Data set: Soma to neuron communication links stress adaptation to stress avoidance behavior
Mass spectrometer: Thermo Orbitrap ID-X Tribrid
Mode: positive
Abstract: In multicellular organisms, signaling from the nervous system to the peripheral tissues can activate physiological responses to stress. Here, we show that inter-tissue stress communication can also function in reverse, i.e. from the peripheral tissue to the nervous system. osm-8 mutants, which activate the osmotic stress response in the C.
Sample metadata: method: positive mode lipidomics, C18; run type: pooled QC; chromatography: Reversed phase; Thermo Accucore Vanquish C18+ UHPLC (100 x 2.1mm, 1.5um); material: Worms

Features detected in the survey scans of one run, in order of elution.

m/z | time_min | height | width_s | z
740.5566 | 16.42 | 7.3e5 | 8 | 1
768.6132 | 16.42 | 7.2e5 | 6 | 1
1436.1418 | 16.42 | 6.4e5 | 6 | 1
781.6092 | 16.42 | 3.4e5 | 6 | -
761.6162 | 16.42 | 2.7e5 | 8 | 1
745.5379 | 16.42 | 1.8e5 | 6 | -
787.6684 | 16.44 | 1.1e6 | 8 | 1
918.6812 | 16.44 | 1.5e5 | 12 | 1
820.6980 | 16.47 | 2.2e5 | 9 | -
983.7270 | 16.47 | 1.7e5 | 6 | -
822.6006 | 16.49 | 1.4e6 | 8 | 1
784.7022 | 16.49 | 1.0e6 | 8 | 1
648.5563 | 16.49 | 2.7e5 | 9 | 1
726.6240 | 16.52 | 1.4e6 | 6 | 1
683.5820 | 16.52 | 1.3e6 | 6 | -
511.5084 | 16.52 | 1.1e6 | 6 | -
580.5663 | 16.52 | 5.9e5 | 8 | 1
770.6520 | 16.52 | 5.1e5 | 8 | 1
1487.1608 | 16.52 | 2.8e5 | 6 | -
322.1860 | 16.52 | 2.2e5 | 151 | -
890.6503 | 16.52 | 2.0e5 | 11 | 1
448.2540 | 16.52 | 2.0e5 | 100 | -
734.5690 | 16.52 | 1.8e5 | 8 | -
1413.1485 | 16.54 | 7.1e5 | 6 | 1
858.7026 | 16.54 | 5.2e5 | 5 | -
1474.1565 | 16.54 | 4.6e5 | 6 | 1
702.5669 | 16.54 | 4.5e5 | 8 | -
840.6458 | 16.54 | 4.0e5 | 8 | 1
1490.1520 | 16.54 | 3.7e5 | 8 | 1
664.5509 | 16.54 | 2.7e5 | 6 | -
899.7288 | 16.54 | 2.6e5 | 5 | -
730.5069 | 16.54 | 2.0e5 | 6 | -
772.6293 | 16.54 | 1.9e5 | 6 | -
379.2158 | 16.54 | 1.5e5 | 99 | -
831.6944 | 16.57 | 6.3e5 | 9 | 1
1340.1445 | 16.57 | 6.1e5 | 6 | 1
632.5587 | 16.57 | 5.2e5 | 9 | 1
668.6302 | 16.57 | 4.8e5 | 6 | -
871.6975 | 16.57 | 4.7e5 | 6 | 1
655.6345 | 16.57 | 4.6e5 | 8 | 1
704.5584 | 16.57 | 3.9e5 | 8 | -
1223.3437 | 16.57 | 3.6e5 | 6 | -
1482.1232 | 16.57 | 2.7e5 | 9 | 1
788.6285 | 16.57 | 1.9e5 | 6 | -
697.6816 | 16.57 | 1.8e5 | 6 | -
688.5867 | 16.57 | 1.4e5 | 15 | -
790.6318 | 16.60 | 9.6e5 | 8 | 1
770.6056 | 16.60 | 8.2e5 | 6 | 1
798.6003 | 16.60 | 7.4e5 | 8 | 1
768.5896 | 16.60 | 6.5e5 | 6 | 1
568.5298 | 16.60 | 4.4e5 | 6 | -
339.2891 | 16.60 | 1.9e5 | 12 | -
301.1646 | 16.60 | 1.6e5 | 97 | -
583.5407 | 16.62 | 9.3e5 | 6 | 1
547.4696 | 16.62 | 7.9e5 | 6 | -
652.5879 | 16.62 | 4.3e5 | 11 | 1
787.2536 | 16.62 | 4.2e5 | 6 | -
612.5935 | 16.62 | 4.1e5 | 8 | 1
805.6790 | 16.62 | 2.1e5 | 9 | 1
598.5404 | 16.62 | 1.7e5 | 9 | -
325.2735 | 16.62 | 1.5e5 | 6 | -
629.5117 | 16.65 | 5.7e5 | 9 | 1
799.2476 | 16.65 | 4.5e5 | 5 | -
664.5849 | 16.67 | 7.9e5 | 8 | 1
413.2661 | 16.67 | 6.8e5 | 12 | 1
478.3889 | 16.67 | 5.7e5 | 11 | 1
750.5578 | 16.67 | 4.9e5 | 11 | -
687.6609 | 16.67 | 4.2e5 | 6 | -
866.6627 | 16.67 | 3.1e5 | 9 | 1
764.5736 | 16.67 | 2.4e5 | 11 | -
843.6943 | 16.67 | 1.8e5 | 9 | 1
449.3375 | 16.67 | 1.7e5 | 94 | -
674.5716 | 16.70 | 8.6e5 | 8 | 1
809.6503 | 16.70 | 5.0e5 | 8 | 1
810.6006 | 16.70 | 2.6e5 | 5 | -
702.6025 | 16.70 | 2.1e5 | 6 | -
781.5350 | 16.70 | 1.6e5 | 6 | -
786.6004 | 16.72 | 1.0e6 | 9 | 1
565.5665 | 16.72 | 9.1e5 | 8 | 1
766.5978 | 16.72 | 8.5e5 | 8 | 1
776.5796 | 16.72 | 8.1e5 | 9 | 1
832.6864 | 16.72 | 5.7e5 | 6 | 1
610.6244 | 16.72 | 5.7e5 | 6 | 1
804.6110 | 16.72 | 5.6e5 | 8 | 1
1024.7325 | 16.72 | 4.5e5 | 6 | 1
794.6289 | 16.72 | 4.5e5 | 6 | 1
821.6983 | 16.72 | 3.3e5 | 12 | -
589.5185 | 16.72 | 3.0e5 | 8 | 1
623.6198 | 16.72 | 2.2e5 | 8 | -
746.6056 | 16.75 | 1.7e6 | 6 | 1
849.7050 | 16.75 | 8.2e5 | 8 | 1
842.6623 | 16.75 | 4.8e5 | 9 | 1
817.6089 | 16.75 | 2.4e5 | 11 | 1
782.5671 | 16.75 | 2.2e5 | 9 | -
807.6243 | 16.75 | 2.1e5 | 6 | -
540.5348 | 16.77 | 9.7e5 | 8 | 1
706.5744 | 16.77 | 6.1e5 | 8 | 1
845.7192 | 16.77 | 2.7e5 | 8 | -
822.6416 | 16.77 | 1.9e5 | 8 | -
1478.1867 | 16.77 | 1.6e5 | 5 | -
754.5716 | 16.80 | 1.3e6 | 12 | 1
1492.1667 | 16.80 | 7.4e5 | 8 | 1
1488.1711 | 16.80 | 4.9e5 | 8 | 1
782.6493 | 16.80 | 4.7e5 | 8 | 1
833.7106 | 16.80 | 4.0e5 | 8 | 1
662.5715 | 16.80 | 3.0e5 | 14 | -
663.5744 | 16.80 | 2.1e5 | 6 | -
733.5503 | 16.80 | 2.0e5 | 8 | -
878.6636 | 16.80 | 2.0e5 | 8 | -
762.6361 | 16.80 | 2.0e5 | 6 | 1
591.5705 | 16.80 | 1.9e5 | 8 | -
548.5036 | 16.82 | 4.7e5 | 8 | 1
786.6363 | 16.82 | 2.7e5 | 8 | -
732.5552 | 16.82 | 2.6e5 | 9 | 1
874.7003 | 16.82 | 2.5e5 | 8 | 1
610.5764 | 16.82 | 2.3e5 | 6 | -
732.5340 | 16.82 | 2.3e5 | 8 | -
875.7315 | 16.82 | 2.1e5 | 6 | -
777.6484 | 16.82 | 1.6e5 | 8 | -
839.6604 | 16.85 | 8.2e5 | 9 | 1
716.5824 | 16.85 | 2.2e5 | 8 | 1
652.5509 | 16.85 | 2.0e5 | 12 | 1
1486.1537 | 16.85 | 1.8e5 | 9 | 1
798.6006 | 16.87 | 4.1e5 | 8 | 1
674.5717 | 16.90 | 1.0e6 | 6 | 1
854.6657 | 16.92 | 5.3e5 | 11 | 1
745.6212 | 16.92 | 4.5e5 | 9 | 1
748.5848 | 16.92 | 3.2e5 | 8 | -
706.5979 | 16.92 | 2.0e5 | 6 | -
884.6733 | 16.92 | 2.0e5 | 8 | -
784.6216 | 16.92 | 1.7e5 | 6 | -
678.6032 | 16.95 | 3.6e5 | 6 | 1
655.5272 | 16.95 | 3.5e5 | 6 | 1
678.5665 | 16.95 | 3.4e5 | 11 | 1
877.7445 | 16.95 | 2.5e5 | 11 | -
772.6664 | 16.95 | 1.5e5 | 5 | -
624.5925 | 16.98 | 7.7e5 | 8 | 1
606.5821 | 16.98 | 3.2e5 | 8 | -
866.6629 | 16.98 | 2.6e5 | 8 | 1
643.5271 | 17.00 | 1.0e6 | 9 | 1
824.6162 | 17.00 | 5.1e5 | 8 | 1
780.5876 | 17.00 | 4.2e5 | 8 | 1
344.2067 | 17.00 | 1.9e5 | 251 | -
341.1570 | 17.00 | 1.7e5 | 27 | -
612.5561 | 17.03 | 1.1e6 | 9 | 1
666.6032 | 17.03 | 6.8e5 | 9 | 1
742.5980 | 17.03 | 3.5e5 | 6 | 1
339.2891 | 17.03 | 3.2e5 | 8 | -
505.5343 | 17.03 | 2.2e5 | 6 | -
728.5823 | 17.05 | 1.2e6 | 6 | 1
775.6319 | 17.05 | 6.5e5 | 8 | 1
756.6131 | 17.05 | 5.1e5 | 6 | 1
450.4305 | 17.05 | 3.8e5 | 6 | 1
788.6530 | 17.05 | 3.8e5 | 11 | 1
617.5114 | 17.05 | 3.3e5 | 9 | 1
582.5818 | 17.05 | 2.3e5 | 6 | -
640.5516 | 17.08 | 2.2e5 | 11 | 1
662.5719 | 17.10 | 1.5e6 | 6 | 1
656.6188 | 17.10 | 3.0e5 | 6 | -
626.5143 | 17.10 | 2.5e5 | 6 | -
603.5341 | 17.10 | 2.2e5 | 8 | -
770.6062 | 17.10 | 1.9e5 | 8 | -
364.2330 | 17.13 | 5.7e5 | 175 | -
346.2224 | 17.13 | 4.5e5 | 195 | 1
352.2329 | 17.13 | 3.5e5 | 152 | -
796.5825 | 17.13 | 3.2e5 | 8 | -
334.2224 | 17.13 | 3.2e5 | 154 | -
302.1962 | 17.13 | 2.8e5 | 155 | -
348.2380 | 17.13 | 2.7e5 | 181 | -
330.2275 | 17.13 | 1.8e5 | 210 | -
725.3963 | 17.15 | 6.3e5 | 8 | -
836.6581 | 17.15 | 2.4e5 | 6 | -
320.2067 | 17.15 | 2.3e5 | 177 | -
886.6893 | 17.15 | 1.7e5 | 12 | -
845.7102 | 17.15 | 1.7e5 | 6 | -
842.6627 | 17.18 | 1.4e6 | 8 | 1
576.5713 | 17.18 | 1.3e6 | 6 | 1
789.6840 | 17.18 | 8.9e5 | 8 | 1
812.6163 | 17.18 | 6.6e5 | 8 | 1
681.6866 | 17.18 | 5.0e5 | 6 | -
616.5642 | 17.18 | 4.0e5 | 8 | 1
766.5714 | 17.18 | 3.7e5 | 11 | 1
464.2853 | 17.18 | 3.0e5 | 177 | -
288.1805 | 17.18 | 2.1e5 | 151 | -
1398.1854 | 17.18 | 2.0e5 | 6 | -
388.2330 | 17.18 | 2.0e5 | 184 | -
438.2696 | 17.18 | 1.9e5 | 174 | -
421.2544 | 17.18 | 1.6e5 | 56 | -
358.2224 | 17.18 | 1.5e5 | 204 | -
711.6971 | 17.20 | 1.4e6 | 8 | 1
682.6451 | 17.20 | 1.3e6 | 8 | 1
1368.1756 | 17.20 | 8.1e5 | 6 | 1
804.6474 | 17.20 | 8.0e5 | 8 | 1
725.7126 | 17.20 | 5.5e5 | 8 | 1
627.6124 | 17.20 | 4.6e5 | 6 | -
436.2540 | 17.20 | 3.1e5 | 204 | -
697.6822 | 17.20 | 1.9e5 | 6 | -
783.6817 | 17.23 | 1.2e6 | 6 | 1
812.7335 | 17.23 | 9.6e5 | 6 | 1
768.6708 | 17.23 | 8.7e5 | 6 | 1
